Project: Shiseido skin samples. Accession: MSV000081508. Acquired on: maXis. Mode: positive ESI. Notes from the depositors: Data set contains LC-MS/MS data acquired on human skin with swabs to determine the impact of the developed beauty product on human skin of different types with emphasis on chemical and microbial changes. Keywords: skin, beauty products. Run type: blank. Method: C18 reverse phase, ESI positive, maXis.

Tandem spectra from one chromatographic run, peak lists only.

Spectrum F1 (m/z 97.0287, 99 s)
mz,intensity
78.9965,999

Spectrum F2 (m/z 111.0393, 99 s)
mz,intensity
75.0020,699
88.0225,999
97.0280,803
100.0230,647
101.1000,271

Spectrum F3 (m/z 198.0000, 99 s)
mz,intensity
84.9580,206
155.9843,185
162.9344,161
174.9815,145
178.9743,185
188.9629,182
192.9771,143
198.0038,999

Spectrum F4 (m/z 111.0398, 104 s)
mz,intensity
82.0980,119
95.8876,126
96.0127,999
97.0294,906
99.0159,384
99.8666,245
100.0329,668
109.0366,820

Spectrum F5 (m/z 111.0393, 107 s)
mz,intensity
75.0170,93
88.0226,999
98.8586,243

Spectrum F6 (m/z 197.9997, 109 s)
mz,intensity
139.0323,286
156.9575,333
163.9360,333
174.9697,448
176.0205,290
179.9937,704
192.9815,367
198.0014,999

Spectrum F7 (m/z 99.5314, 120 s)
mz,intensity
79.0189,993
88.0217,749
97.0088,290
97.0286,999

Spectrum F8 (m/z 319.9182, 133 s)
mz,intensity
187.9015,305
205.9223,375
214.9112,654
219.0554,295
221.9287,519
232.9340,400
235.8997,360
242.9407,999
266.9500,450
267.9278,300
272.9275,460
277.9243,664
278.9151,330
279.9311,584
282.9088,425
287.9505,455
290.8864,355
318.1897,400

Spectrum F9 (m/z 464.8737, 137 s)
mz,intensity
296.8470,225
297.8986,205
314.8515,237
332.8652,316
354.7450,225
362.8543,230
368.8871,607
374.8206,205
378.8637,214
392.8337,562
393.8419,202
410.8462,483
411.8286,226
428.8656,690
430.8592,314
446.8664,999
447.8632,211
464.8792,571

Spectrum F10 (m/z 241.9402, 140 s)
mz,intensity
147.9340,434
161.0849,383
166.9316,602
193.9450,999
194.9451,556
200.9458,556
203.9155,990
211.9505,467
216.9929,294
222.9286,331
223.0433,313
223.0825,126
225.0966,308
230.9270,486
232.9374,560
234.9313,89

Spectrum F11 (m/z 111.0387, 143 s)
mz,intensity
78.0412,84
79.0208,651
87.0053,145
88.0235,999
100.0329,581

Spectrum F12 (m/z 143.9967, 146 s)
mz,intensity
84.9601,999
85.9646,138
102.9684,474
106.9615,224
120.0206,209
120.9765,123
124.9748,426
125.9743,186
125.9946,236
131.8315,35
133.9771,521
138.9915,437
143.9977,876

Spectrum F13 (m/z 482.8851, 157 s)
mz,intensity
273.9608,386
283.8941,390
303.8309,463
310.9135,598
350.8859,563
352.8902,451
374.8119,787
375.7692,405
392.8408,764
410.8452,559
410.9256,393
428.8450,999
429.8582,455
430.8335,463
441.4820,436
447.8658,598
466.8755,799
482.8839,609

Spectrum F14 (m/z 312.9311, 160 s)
mz,intensity
187.9422,175
224.9106,173
239.8820,236
255.0710,159
259.9019,173
263.1114,152
276.9012,300
278.9034,190
281.8995,257
288.9310,117
290.9113,184
290.9581,98
292.9405,108
294.9117,292
295.9192,123
296.9121,131
310.9169,123
312.9352,999

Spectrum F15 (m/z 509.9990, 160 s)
mz,intensity
229.9223,276
299.9165,254
330.9480,335
348.9943,231
358.3748,213
395.9926,335
406.3454,236
412.8744,312
420.3350,276
440.4849,213
448.8172,223
456.8095,215
459.8264,221
473.3333,266
480.4860,330
498.4959,756
498.9855,236
507.5013,999

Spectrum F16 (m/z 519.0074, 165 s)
mz,intensity
380.8752,309
428.8336,326
433.8239,246
439.5047,243
440.9193,215
447.8315,235
451.9255,182
457.5237,281
457.6749,309
472.9518,226
484.9735,199
490.7922,182
498.4932,290
498.5702,190
501.0915,193
503.6884,207
507.5049,999
508.4893,182

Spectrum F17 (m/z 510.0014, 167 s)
mz,intensity
223.1996,129
254.9610,126
281.9189,145
308.8531,150
310.8970,121
320.9721,141
349.9806,153
354.9156,118
376.8344,117
386.7908,171
413.9384,132
428.8391,118
447.8415,120
451.4953,126
455.2622,141
487.8104,130
500.4863,138
507.4999,999

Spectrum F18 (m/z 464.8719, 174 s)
mz,intensity
291.8935,235
296.8364,237
314.8460,331
332.8627,425
351.8738,343
368.7949,270
368.8909,505
374.8228,329
392.8302,999
393.8304,371
394.8325,414
401.8259,245
410.8314,498
429.8495,409
430.8792,296
446.8620,856
447.8620,449
464.8720,976

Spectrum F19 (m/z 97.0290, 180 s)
mz,intensity
95.0288,837
97.0322,999

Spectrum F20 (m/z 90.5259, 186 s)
mz,intensity
80.2471,108
88.0274,999
88.0557,111

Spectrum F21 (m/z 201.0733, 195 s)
mz,intensity
102.8912,17
159.9660,75
174.9687,73
174.9806,68
176.9836,202
181.9877,54
182.9823,56
184.9720,163
201.0750,999

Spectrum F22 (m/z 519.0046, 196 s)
mz,intensity
203.0838,182
225.9321,156
250.9168,162
291.8890,156
352.7789,158
376.7665,160
389.8995,211
393.4546,205
395.4708,174
415.8144,293
419.7911,182
433.9499,182
484.7873,207
491.9232,156
498.4901,710
507.5011,999
516.4992,424
516.8481,227

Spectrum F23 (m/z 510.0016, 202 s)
mz,intensity
249.0100,166
293.9016,144
404.1870,184
414.1803,122
434.1206,163
439.9959,136
446.8584,124
449.5104,118
454.7734,117
455.4897,182
459.3656,141
480.4065,114
489.4796,118
492.8585,122
498.5001,536
498.9949,188
507.4949,999
507.9919,507

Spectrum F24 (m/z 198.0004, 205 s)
mz,intensity
99.0761,46
114.0850,46
134.9410,166
174.9811,486
175.9602,282
176.9780,164
180.9588,53
180.9968,221
191.9413,185
192.9748,130
192.9972,159
193.0139,156
198.0002,999

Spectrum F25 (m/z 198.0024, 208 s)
mz,intensity
98.9460,50
105.0321,237
128.9586,270
139.9659,267
144.9795,160
156.9698,471
174.9777,999
178.9748,490
181.9894,322
185.0416,239
186.9574,253
188.9741,151
194.9809,47
197.9993,994

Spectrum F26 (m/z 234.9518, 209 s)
mz,intensity
122.9711,46
141.8337,46
189.0456,187
191.9609,226
194.9917,285
198.9437,288
200.9486,247
207.0593,182
208.0667,308
210.9493,347
216.9402,596
217.0653,46
218.9944,134
219.0543,575
219.9444,203
225.0677,136
234.9527,999

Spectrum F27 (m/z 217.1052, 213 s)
mz,intensity
112.9897,31
157.0830,118
158.0326,77
167.0395,52
174.9762,47
199.9895,32
201.9423,38
209.0695,67
212.9517,47
217.1044,999

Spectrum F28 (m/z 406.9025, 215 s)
mz,intensity
223.9301,290
241.9400,411
310.9161,364
315.8503,308
321.8975,355
334.8625,383
343.3381,401
350.8637,454
352.1499,302
352.8219,299
359.8663,358
360.8712,489
370.8791,377
378.8939,352
388.8885,999
391.9455,342
395.8506,302
406.9080,405

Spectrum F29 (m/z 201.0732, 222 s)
mz,intensity
118.0304,78
158.9841,12
166.9682,68
179.9528,96
182.9748,52
184.9725,55
191.9397,68
201.0750,999

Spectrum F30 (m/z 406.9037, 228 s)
mz,intensity
185.0001,245
232.9381,470
233.9361,358
241.9420,582
264.8866,355
297.3377,372
330.9058,272
332.8565,396
342.8647,358
352.8650,293
365.7767,269
368.8799,999
369.3794,281
370.8940,405
386.9084,266
388.8914,821
398.1825,411
399.3653,296
